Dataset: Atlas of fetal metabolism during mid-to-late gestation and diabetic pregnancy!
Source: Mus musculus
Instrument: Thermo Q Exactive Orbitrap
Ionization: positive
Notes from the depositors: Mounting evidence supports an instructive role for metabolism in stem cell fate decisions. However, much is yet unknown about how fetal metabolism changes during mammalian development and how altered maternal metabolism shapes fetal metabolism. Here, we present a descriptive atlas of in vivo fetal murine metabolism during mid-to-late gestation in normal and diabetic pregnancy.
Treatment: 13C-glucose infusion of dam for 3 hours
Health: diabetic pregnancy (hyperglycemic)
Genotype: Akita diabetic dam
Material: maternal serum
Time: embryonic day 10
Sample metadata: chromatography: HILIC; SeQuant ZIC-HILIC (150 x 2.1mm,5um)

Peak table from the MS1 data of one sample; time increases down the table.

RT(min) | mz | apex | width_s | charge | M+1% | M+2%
6.57 | 328.104 | 3.1e4 | 13 | - | - | -
6.57 | 216.062 | 2.5e4 | 13 | - | - | -
6.63 | 315.157 | 2.8e5 | 35 | 1 | 10 | -
6.63 | 212.178 | 1.2e5 | 106 | - | - | -
6.63 | 212.009 | 6.4e4 | 16 | - | - | -
6.63 | 185.055 | 5.9e4 | 13 | - | - | -
6.63 | 334.138 | 5.8e4 | 19 | - | - | -
6.63 | 361.170 | 5.2e4 | 16 | - | - | -
6.68 | 259.091 | 3.3e5 | 16 | 1 | 24 | -
6.68 | 168.076 | 1.9e5 | 16 | - | - | -
6.68 | 413.096 | 1.8e5 | 19 | - | - | -
6.68 | 389.115 | 9.7e4 | 22 | - | - | -
6.68 | 276.195 | 6.4e4 | 140 | - | - | -
6.68 | 435.077 | 4.9e4 | 16 | - | - | -
6.68 | 191.017 | 4.5e4 | 13 | - | - | -
6.68 | 351.157 | 4.3e4 | 13 | - | - | -
6.68 | 287.142 | 3.8e4 | 18 | - | - | -
6.68 | 182.190 | 2.4e4 | 26 | - | - | -
6.68 | 230.121 | 1.9e4 | 13 | - | - | -
6.73 | 122.027 | 2.5e5 | 47 | - | - | -
6.73 | 145.049 | 2.3e5 | 13 | - | - | -
6.73 | 102.128 | 1.6e5 | 22 | - | - | -
6.73 | 248.112 | 1.1e5 | 19 | - | - | -
6.73 | 313.982 | 1.1e5 | 13 | - | - | -
6.73 | 176.128 | 9.5e4 | 22 | - | - | -
6.73 | 193.094 | 8.6e4 | 66 | - | - | -
6.73 | 315.079 | 8.3e4 | 22 | - | - | -
6.73 | 211.088 | 7.7e4 | 19 | - | - | -
6.73 | 322.105 | 6.5e4 | 13 | - | - | -
6.73 | 349.116 | 6.1e4 | 13 | - | - | -
6.73 | 263.111 | 5.8e4 | 16 | - | - | -
6.73 | 759.011 | 5.6e4 | 15 | - | - | -
6.73 | 757.014 | 5.5e4 | 13 | - | - | -
6.73 | 220.081 | 5.0e4 | 35 | - | - | -
6.73 | 318.937 | 4.9e4 | 13 | - | - | -
6.73 | 238.091 | 4.2e4 | 35 | - | - | -
6.73 | 383.202 | 3.7e4 | 13 | - | - | -
6.73 | 301.141 | 3.1e4 | 21 | - | - | -
6.73 | 173.080 | 2.6e4 | 22 | - | - | -
6.79 | 200.112 | 3.2e5 | 15 | - | - | -
6.79 | 189.106 | 2.2e5 | 15 | - | - | -
6.79 | 256.101 | 2.2e5 | 21 | - | - | -
6.79 | 76.040 | 1.3e5 | 35 | - | - | -
6.79 | 256.164 | 1.2e5 | 56 | - | - | -
6.79 | 350.100 | 8.7e4 | 21 | - | - | -
6.79 | 186.096 | 7.1e4 | 12 | - | - | -
6.79 | 304.085 | 6.2e4 | 12 | - | - | -
6.79 | 206.132 | 6.1e4 | 12 | - | - | -
6.79 | 147.065 | 5.9e4 | 12 | - | - | -
6.79 | 302.089 | 5.1e4 | 12 | - | - | -
6.79 | 124.897 | 5.0e4 | 13 | - | - | -
6.79 | 126.895 | 4.8e4 | 13 | - | - | -
6.79 | 129.054 | 3.3e4 | 12 | - | - | -
6.79 | 246.096 | 3.2e4 | 12 | - | - | -
6.84 | 198.067 | 3.0e5 | 22 | - | - | -
6.84 | 166.070 | 2.2e5 | 15 | - | - | -
6.84 | 198.105 | 2.1e5 | 18 | - | - | -
6.84 | 176.077 | 2.1e5 | 18 | - | - | -
6.84 | 301.073 | 1.9e5 | 18 | - | - | -
6.84 | 212.131 | 1.6e5 | 25 | - | - | -
6.84 | 116.045 | 1.3e5 | 15 | - | - | -
6.84 | 165.075 | 1.1e5 | 15 | - | - | -
6.84 | 264.107 | 1.0e5 | 25 | - | - | -
6.84 | 261.137 | 1.0e5 | 15 | - | - | -
6.84 | 210.060 | 7.6e4 | 18 | - | - | -
6.84 | 199.093 | 6.3e4 | 22 | - | - | -
6.84 | 210.097 | 5.2e4 | 12 | - | - | -
6.84 | 263.068 | 4.6e4 | 12 | - | - | -
6.84 | 203.071 | 4.3e4 | 25 | - | - | -
6.88 | 212.111 | 2.8e5 | 21 | - | - | -
6.88 | 212.128 | 2.6e5 | 40 | - | - | -
6.88 | 274.089 | 2.5e5 | 18 | - | - | -
6.88 | 212.013 | 2.3e5 | 25 | - | - | -
6.88 | 338.049 | 2.3e5 | 12 | - | - | -
6.88 | 169.080 | 2.1e5 | 18 | - | - | -
6.88 | 224.094 | 1.9e5 | 15 | - | - | -
6.88 | 707.073 | 1.9e5 | 12 | - | - | -
6.88 | 85.029 | 1.9e5 | 18 | - | - | -
6.88 | 340.046 | 1.8e5 | 12 | - | - | -
6.88 | 310.112 | 1.8e5 | 15 | - | - | -
6.88 | 127.039 | 1.8e5 | 18 | - | - | -
6.88 | 229.112 | 1.6e5 | 15 | - | - | -
6.88 | 310.119 | 1.6e5 | 18 | - | - | -
6.88 | 202.068 | 1.5e5 | 28 | - | - | -
6.88 | 212.104 | 1.5e5 | 56 | - | - | -
6.88 | 204.086 | 1.5e5 | 21 | - | - | -
6.88 | 721.052 | 1.5e5 | 12 | - | - | -
6.88 | 212.059 | 1.3e5 | 68 | - | - | -
6.88 | 203.014 | 1.2e5 | 18 | - | - | -
6.88 | 179.040 | 1.1e5 | 15 | - | - | -
6.88 | 184.100 | 1.0e5 | 15 | - | - | -
6.88 | 225.098 | 1.0e5 | 18 | - | - | -
6.88 | 336.052 | 9.5e4 | 15 | - | - | -
6.88 | 79.229 | 9.5e4 | 12 | - | - | -
6.88 | 444.055 | 9.1e4 | 12 | - | - | -
6.88 | 446.052 | 9.0e4 | 15 | - | - | -
6.88 | 228.107 | 8.8e4 | 18 | - | - | -
6.88 | 275.092 | 8.6e4 | 15 | - | - | -
6.88 | 177.043 | 8.4e4 | 15 | - | - | -
6.88 | 499.054 | 8.3e4 | 15 | - | - | -
6.88 | 79.007 | 8.0e4 | 12 | - | - | -
6.88 | 282.940 | 7.8e4 | 18 | - | - | -
6.88 | 280.109 | 7.8e4 | 18 | - | - | -
6.88 | 307.109 | 7.8e4 | 15 | - | - | -
6.88 | 342.043 | 7.4e4 | 12 | - | - | -
6.88 | 284.938 | 7.3e4 | 18 | - | - | -
6.88 | 79.451 | 7.1e4 | 12 | - | - | -
6.88 | 192.050 | 6.9e4 | 18 | - | - | -
6.88 | 277.099 | 6.7e4 | 18 | - | - | -
6.88 | 237.106 | 6.6e4 | 15 | - | - | -
6.88 | 276.095 | 6.4e4 | 18 | - | - | -
6.88 | 448.048 | 6.3e4 | 12 | - | - | -
6.88 | 285.046 | 6.2e4 | 15 | - | - | -
6.88 | 320.072 | 6.1e4 | 18 | - | - | -
6.88 | 216.086 | 6.0e4 | 25 | - | - | -
6.88 | 218.102 | 5.7e4 | 18 | - | - | -
6.88 | 497.057 | 5.5e4 | 12 | - | - | -
6.88 | 442.981 | 5.0e4 | 12 | - | - | -
6.88 | 361.095 | 4.9e4 | 12 | - | - | -
6.88 | 440.983 | 4.8e4 | 12 | - | - | -
6.88 | 208.088 | 4.8e4 | 31 | - | - | -
6.88 | 290.153 | 4.8e4 | 21 | - | - | -
6.88 | 313.174 | 4.6e4 | 57 | - | - | -
6.88 | 212.108 | 4.0e4 | 47 | - | - | -
6.88 | 383.216 | 4.0e4 | 119 | - | - | -
6.88 | 165.086 | 3.8e4 | 31 | - | - | -
6.88 | 302.143 | 3.7e4 | 12 | - | - | -
6.88 | 159.076 | 3.1e4 | 25 | - | - | -
6.94 | 306.147 | 3.7e5 | 18 | - | - | -
6.94 | 303.138 | 2.8e5 | 12 | - | - | -
6.94 | 234.096 | 2.7e5 | 18 | 1 | 27 | 19
6.94 | 307.025 | 2.6e5 | 27 | 1 | 20 | 19
6.94 | 120.060 | 2.4e5 | 15 | - | - | -
6.94 | 179.054 | 2.3e5 | 12 | - | - | -
6.94 | 120.077 | 1.8e5 | 15 | - | - | -
6.94 | 208.063 | 1.6e5 | 24 | - | - | -
6.94 | 213.093 | 1.6e5 | 31 | - | - | -
6.94 | 151.069 | 1.6e5 | 30 | - | - | -
6.94 | 176.091 | 1.5e5 | 18 | - | - | -
6.94 | 404.101 | 1.5e5 | 18 | - | - | -
6.94 | 120.071 | 1.4e5 | 18 | - | - | -
6.94 | 120.058 | 1.2e5 | 18 | - | - | -
6.94 | 339.076 | 1.1e5 | 12 | - | - | -
6.94 | 240.117 | 1.1e5 | 18 | - | - | -
6.94 | 185.103 | 1.0e5 | 39 | - | - | -
6.94 | 278.108 | 9.4e4 | 12 | - | - | -
6.94 | 197.007 | 8.8e4 | 18 | - | - | -
6.94 | 144.065 | 8.8e4 | 63 | - | - | -
6.94 | 332.094 | 8.6e4 | 15 | - | - | -
6.94 | 226.102 | 8.6e4 | 12 | - | - | -
6.94 | 306.029 | 7.9e4 | 18 | - | - | -
6.94 | 135.066 | 7.5e4 | 21 | - | - | -
6.94 | 313.045 | 7.2e4 | 27 | - | - | -
6.94 | 501.051 | 6.7e4 | 12 | - | - | -
6.94 | 230.113 | 5.4e4 | 12 | - | - | -
6.94 | 238.991 | 4.8e4 | 15 | - | - | -
6.94 | 188.091 | 4.6e4 | 21 | - | - | -
6.94 | 174.076 | 4.1e4 | 22 | - | - | -
6.94 | 198.043 | 4.1e4 | 15 | - | - | -
6.94 | 360.148 | 3.6e4 | 18 | - | - | -
6.99 | 331.152 | 3.9e5 | 15 | - | - | -
6.99 | 235.092 | 3.1e5 | 40 | - | - | -
6.99 | 188.102 | 3.1e5 | 21 | - | - | -
6.99 | 290.133 | 2.6e5 | 21 | 1 | 24 | -
6.99 | 212.175 | 2.1e5 | 31 | - | - | -
6.99 | 229.117 | 2.0e5 | 62 | - | - | -
6.99 | 178.070 | 1.8e5 | 18 | - | - | -
6.99 | 212.125 | 1.7e5 | 27 | - | - | -
6.99 | 293.096 | 1.3e5 | 39 | - | - | -
6.99 | 218.149 | 1.2e5 | 15 | - | - | -
6.99 | 212.081 | 1.0e5 | 28 | - | - | -
6.99 | 156.087 | 1.0e5 | 15 | - | - | -
6.99 | 198.125 | 1.0e5 | 48 | - | - | -
6.99 | 308.113 | 9.9e4 | 15 | - | - | -
6.99 | 392.120 | 9.6e4 | 15 | - | - | -
6.99 | 161.091 | 8.1e4 | 18 | - | - | -
6.99 | 212.116 | 5.7e4 | 24 | - | - | -
6.99 | 177.069 | 4.9e4 | 12 | - | - | -
6.99 | 236.072 | 4.7e4 | 66 | - | - | -
6.99 | 227.063 | 4.6e4 | 12 | - | - | -
6.99 | 244.117 | 3.6e4 | 57 | - | - | -
7.04 | 502.143 | 3.7e5 | 18 | - | - | -
7.04 | 488.176 | 3.4e5 | 15 | - | - | -
7.04 | 294.117 | 2.9e5 | 18 | 1 | 32 | 16
7.04 | 120.032 | 2.7e5 | 19 | - | - | -
7.04 | 231.097 | 2.4e5 | 27 | - | - | -
7.04 | 489.179 | 2.0e5 | 15 | - | - | -
7.04 | 494.196 | 2.0e5 | 15 | - | - | -
7.04 | 491.186 | 1.4e5 | 12 | - | - | -
7.04 | 490.182 | 1.4e5 | 12 | - | - | -
7.04 | 233.112 | 1.3e5 | 19 | - | - | -
7.04 | 178.058 | 9.4e4 | 15 | - | - | -
7.04 | 487.179 | 8.9e4 | 12 | - | - | -
7.04 | 245.074 | 8.8e4 | 12 | - | - | -
7.04 | 358.196 | 8.6e4 | 15 | - | - | -
7.04 | 222.057 | 8.0e4 | 21 | - | - | -
7.04 | 120.046 | 7.9e4 | 21 | - | - | -
7.04 | 263.073 | 6.1e4 | 12 | - | - | -
7.04 | 136.042 | 2.5e4 | 44 | - | - | -
7.09 | 133.068 | 3.5e5 | 16 | - | - | -
7.09 | 324.148 | 3.3e5 | 19 | - | - | -
7.09 | 174.087 | 2.8e5 | 22 | - | - | -
7.09 | 156.089 | 2.5e5 | 16 | - | - | -
7.09 | 156.068 | 2.5e5 | 15 | - | - | -
7.09 | 156.085 | 2.3e5 | 12 | - | - | -
7.09 | 156.066 | 2.0e5 | 12 | - | - | -
7.09 | 156.058 | 1.6e5 | 24 | - | - | -
7.09 | 321.138 | 1.5e5 | 15 | - | - | -
7.09 | 82.052 | 1.5e5 | 19 | - | - | -
7.09 | 120.101 | 1.4e5 | 24 | - | - | -
7.09 | 306.060 | 1.4e5 | 16 | - | - | -
7.09 | 304.149 | 1.3e5 | 24 | - | - | -
7.09 | 367.163 | 1.2e5 | 12 | - | - | -
7.09 | 112.087 | 6.6e4 | 36 | - | - | -
7.09 | 403.140 | 5.3e4 | 12 | - | - | -
7.09 | 396.124 | 5.1e4 | 12 | - | - | -
7.09 | 312.080 | 4.1e4 | 12 | - | - | -
7.09 | 322.999 | 3.8e4 | 24 | - | - | -
7.14 | 397.120 | 3.4e5 | 21 | 1 | 21 | 17
7.14 | 156.082 | 3.3e5 | 18 | - | - | -
7.14 | 392.164 | 2.8e5 | 27 | 1 | 22 | -
7.14 | 387.147 | 2.0e5 | 21 | - | - | -
7.14 | 393.106 | 1.8e5 | 21 | - | - | -
7.14 | 250.098 | 1.7e5 | 18 | - | - | -
7.14 | 388.150 | 1.6e5 | 21 | - | - | -
7.14 | 394.110 | 1.6e5 | 21 | 1 | 39 | -
7.14 | 390.104 | 1.2e5 | 21 | - | - | -
7.14 | 281.029 | 8.3e4 | 12 | - | - | -
7.14 | 247.088 | 6.8e4 | 18 | - | - | -
7.14 | 261.119 | 5.3e4 | 12 | - | - | -
7.14 | 106.086 | 5.3e4 | 15 | - | - | -
7.14 | 111.068 | 4.8e4 | 16 | - | - | -
7.19 | 389.134 | 3.8e5 | 18 | 1 | 27 | 18
7.19 | 384.117 | 2.5e5 | 21 | - | - | -
7.19 | 392.103 | 2.4e5 | 30 | - | - | -
7.19 | 386.125 | 2.2e5 | 18 | 1 | 42 | -
7.19 | 385.121 | 2.1e5 | 21 | - | - | -
7.19 | 132.026 | 1.9e5 | 12 | - | - | -
7.19 | 225.046 | 1.7e5 | 21 | - | - | -
7.19 | 389.154 | 1.3e5 | 36 | - | - | -
7.19 | 343.152 | 1.0e5 | 18 | - | - | -
7.19 | 168.096 | 8.8e4 | 39 | - | - | -
7.19 | 385.148 | 8.8e4 | 33 | - | - | -
7.19 | 222.036 | 7.5e4 | 33 | - | - | -
7.19 | 388.131 | 7.5e4 | 15 | - | - | -
7.19 | 258.154 | 4.7e4 | 12 | - | - | -
7.19 | 409.080 | 3.8e4 | 18 | - | - | -
7.24 | 90.065 | 1.9e5 | 15 | - | - | -
7.24 | 132.048 | 1.5e5 | 24 | - | - | -
7.24 | 86.060 | 1.2e5 | 30 | - | - | -
7.24 | 132.106 | 1.1e5 | 21 | - | - | -
7.24 | 263.122 | 9.8e4 | 58 | - | - | -
7.24 | 114.055 | 9.5e4 | 15 | - | - | -
7.24 | 374.090 | 6.6e4 | 15 | - | - | -
7.24 | 292.094 | 5.9e4 | 12 | - | - | -
7.24 | 345.076 | 5.8e4 | 15 | - | - | -
7.24 | 203.128 | 5.0e4 | 33 | - | - | -
7.29 | 314.145 | 3.5e5 | 21 | - | - | -
7.29 | 90.078 | 2.6e5 | 15 | - | - | -
7.29 | 464.186 | 2.3e5 | 18 | 1 | 37 | -
7.29 | 461.175 | 1.6e5 | 21 | - | - | -
7.29 | 279.147 | 1.5e5 | 12 | - | - | -
7.29 | 459.168 | 1.4e5 | 15 | - | - | -
7.29 | 460.171 | 1.3e5 | 18 | - | - | -
7.29 | 164.091 | 1.1e5 | 24 | - | - | -
7.29 | 463.183 | 7.1e4 | 15 | - | - | -
7.29 | 328.185 | 6.9e4 | 15 | - | - | -
7.29 | 457.169 | 6.4e4 | 15 | - | - | -
7.29 | 90.052 | 4.4e4 | 23 | - | - | -
7.34 | 218.079 | 3.0e5 | 18 | - | - | -
7.34 | 458.165 | 2.6e5 | 21 | - | - | -
7.34 | 84.044 | 2.3e5 | 12 | - | - | -
7.34 | 291.117 | 9.0e4 | 24 | - | - | -
7.34 | 72.056 | 8.9e4 | 21 | - | - | -
7.34 | 127.020 | 8.7e4 | 15 | - | - | -
7.34 | 340.083 | 5.9e4 | 12 | - | - | -
7.38 | 114.066 | 3.9e5 | 24 | - | - | -
7.38 | 773.074 | 3.2e5 | 21 | 1 | 15 | 26
7.38 | 590.111 | 2.9e5 | 15 | - | - | -
7.38 | 715.125 | 2.0e5 | 12 | - | - | -
7.38 | 151.088 | 2.0e5 | 18 | - | - | -
7.38 | 90.064 | 1.7e5 | 15 | - | - | -
7.38 | 126.006 | 1.5e5 | 15 | - | - | -
7.38 | 343.163 | 1.4e5 | 21 | - | - | -
7.38 | 87.079 | 1.2e5 | 15 | - | - | -
7.38 | 751.090 | 1.1e5 | 12 | - | - | -
7.38 | 467.195 | 6.1e4 | 15 | - | - | -
7.38 | 311.122 | 5.0e4 | 24 | - | - | -
7.44 | 129.066 | 3.3e5 | 18 | - | - | -
7.44 | 130.033 | 3.3e5 | 12 | - | - | -
7.44 | 518.090 | 1.8e5 | 15 | - | - | -
7.44 | 393.076 | 1.0e5 | 15 | - | - | -
7.44 | 503.059 | 9.2e4 | 12 | - | - | -
7.44 | 167.048 | 8.4e4 | 15 | - | - | -
7.49 | 147.085 | 3.8e5 | 18 | - | - | -
7.49 | 147.061 | 3.4e5 | 21 | - | - | -
7.49 | 148.031 | 3.2e5 | 24 | - | - | -
7.49 | 523.046 | 3.1e5 | 21 | - | - | -
7.49 | 189.123 | 2.5e5 | 15 | - | - | -
7.49 | 398.031 | 2.4e5 | 23 | - | - | -
7.49 | 149.089 | 1.7e5 | 12 | - | - | -
7.49 | 225.122 | 1.6e5 | 18 | - | - | -
7.49 | 161.092 | 1.3e5 | 15 | - | - | -
7.49 | 217.129 | 1.0e5 | 15 | - | - | -
7.49 | 125.985 | 9.3e4 | 18 | - | - | -
7.54 | 130.065 | 3.4e5 | 18 | - | - | -
7.54 | 367.133 | 3.1e5 | 21 | - | - | -
7.54 | 130.011 | 2.7e5 | 12 | - | - | -
7.54 | 130.034 | 2.6e5 | 18 | - | - | -
7.54 | 131.047 | 1.5e5 | 21 | - | - | -
7.54 | 110.027 | 1.5e5 | 18 | - | - | -
7.54 | 150.106 | 7.9e4 | 12 | - | - | -
7.54 | 518.196 | 7.6e4 | 21 | - | - | -
7.54 | 130.069 | 7.6e4 | 12 | - | - | -
7.54 | 150.135 | 7.4e4 | 15 | - | - | -
7.59 | 307.112 | 3.2e5 | 27 | - | - | -
7.59 | 171.076 | 3.0e5 | 21 | - | - | -
7.59 | 185.032 | 1.4e5 | 12 | - | - | -
7.59 | 258.074 | 1.3e5 | 15 | - | - | -
7.59 | 389.115 | 1.3e5 | 12 | - | - | -
7.59 | 515.187 | 1.3e5 | 18 | - | - | -
7.59 | 274.121 | 9.3e4 | 15 | - | - | -
7.59 | 338.154 | 8.9e4 | 29 | - | - | -
7.59 | 517.193 | 7.8e4 | 15 | - | - | -
7.59 | 345.059 | 6.9e4 | 15 | - | - | -
7.59 | 261.143 | 4.9e4 | 12 | - | - | -
7.63 | 147.102 | 3.3e5 | 12 | - | - | -
7.63 | 268.101 | 3.2e5 | 18 | 1 | 26 | -
7.63 | 358.163 | 2.8e5 | 21 | 1 | 25 | -
7.63 | 173.091 | 1.7e5 | 15 | - | - | -
7.63 | 251.068 | 1.4e5 | 18 | - | - | -
7.63 | 516.190 | 1.0e5 | 12 | - | - | -
7.63 | 521.207 | 8.5e4 | 18 | - | - | -
7.63 | 329.094 | 8.4e4 | 15 | - | - | -
7.63 | 278.124 | 7.2e4 | 15 | - | - | -
7.69 | 295.112 | 2.0e5 | 15 | - | - | -
7.69 | 116.071 | 1.5e5 | 18 | - | - | -
7.69 | 161.128 | 1.4e5 | 18 | - | - | -
7.69 | 146.092 | 1.0e5 | 15 | - | - | -
7.69 | 249.001 | 9.4e4 | 12 | - | - | -
7.69 | 204.133 | 7.9e4 | 18 | - | - | -
7.69 | 163.071 | 7.8e4 | 12 | - | - | -
7.69 | 238.091 | 6.6e4 | 24 | - | - | -
7.69 | 191.110 | 5.7e4 | 15 | - | - | -
7.69 | 306.165 | 5.5e4 | 12 | - | - | -
7.74 | 208.117 | 3.7e5 | 21 | - | - | -
7.74 | 456.058 | 3.4e5 | 15 | - | - | -
7.74 | 143.118 | 2.0e5 | 18 | - | - | -
7.74 | 222.107 | 1.5e5 | 12 | - | - | -
7.74 | 214.137 | 1.3e5 | 18 | - | - | -
7.74 | 209.121 | 1.1e5 | 18 | - | - | -
7.74 | 212.083 | 9.8e4 | 15 | - | - | -
7.74 | 266.122 | 9.4e4 | 18 | - | - | -
7.74 | 211.128 | 4.9e4 | 12 | - | - | -
7.74 | 270.063 | 4.4e4 | 18 | - | - | -
7.78 | 514.116 | 3.2e5 | 15 | 1 | 27 | -
7.78 | 227.113 | 3.1e5 | 21 | - | - | -
7.78 | 547.117 | 3.0e5 | 12 | - | - | -
7.78 | 265.023 | 2.1e5 | 18 | - | - | -
7.78 | 73.452 | 1.9e5 | 15 | - | - | -
7.78 | 477.112 | 1.7e5 | 12 | - | - | -
7.83 | 330.971 | 2.5e5 | 12 | - | - | -
7.83 | 464.081 | 1.8e5 | 15 | - | - | -
7.83 | 293.133 | 1.8e5 | 31 | - | - | -
7.83 | 293.065 | 1.7e5 | 31 | - | - | -
7.83 | 172.060 | 9.2e4 | 12 | - | - | -
7.88 | 599.612 | 3.8e5 | 18 | 3 | 81 | -
7.88 | 132.065 | 3.7e5 | 18 | - | - | -
7.88 | 618.110 | 3.7e5 | 15 | 1 | 33 | -
7.88 | 991.116 | 3.6e5 | 12 | - | - | -
7.88 | 256.057 | 3.5e5 | 15 | 2 | 38 | -
7.88 | 331.545 | 2.9e5 | 15 | - | - | -
7.88 | 82.760 | 2.8e5 | 15 | - | - | -
7.88 | 339.034 | 2.7e5 | 15 | - | - | -
7.88 | 293.124 | 2.6e5 | 21 | - | - | -
7.88 | 175.031 | 2.6e5 | 15 | - | - | -
7.88 | 291.084 | 2.4e5 | 21 | - | - | -
7.88 | 898.914 | 2.3e5 | 15 | 2 | 66 | -
7.88 | 166.025 | 2.2e5 | 15 | - | - | -
7.88 | 328.081 | 1.9e5 | 18 | - | - | -
7.88 | 73.564 | 1.5e5 | 12 | - | - | -
7.88 | 271.569 | 1.5e5 | 24 | - | - | -
7.88 | 139.017 | 1.4e5 | 18 | - | - | -
7.88 | 125.985 | 1.4e5 | 15 | - | - | -
7.88 | 393.044 | 1.1e5 | 15 | - | - | -
7.88 | 346.019 | 9.0e4 | 21 | - | - | -
7.88 | 420.317 | 6.9e4 | 406 | - | - | -
7.88 | 383.216 | 6.4e4 | 55 | - | - | -
7.88 | 74.060 | 4.4e4 | 43 | - | - | -
7.88 | 228.195 | 3.4e4 | 105 | - | - | -
7.93 | 376.063 | 3.4e5 | 15 | - | - | -
7.93 | 818.109 | 3.0e5 | 9 | 1 | 66 | -
7.93 | 287.053 | 2.8e5 | 15 | - | - | -
7.93 | 331.101 | 2.7e5 | 12 | - | - | -
7.93 | 406.075 | 2.4e5 | 18 | - | - | -
7.93 | 247.091 | 1.8e5 | 25 | - | - | -
7.93 | 810.121 | 1.8e5 | 15 | - | - | -
7.93 | 88.038 | 1.2e5 | 21 | - | - | -
7.93 | 114.055 | 8.3e4 | 15 | - | - | -
7.93 | 97.991 | 8.2e4 | 12 | - | - | -
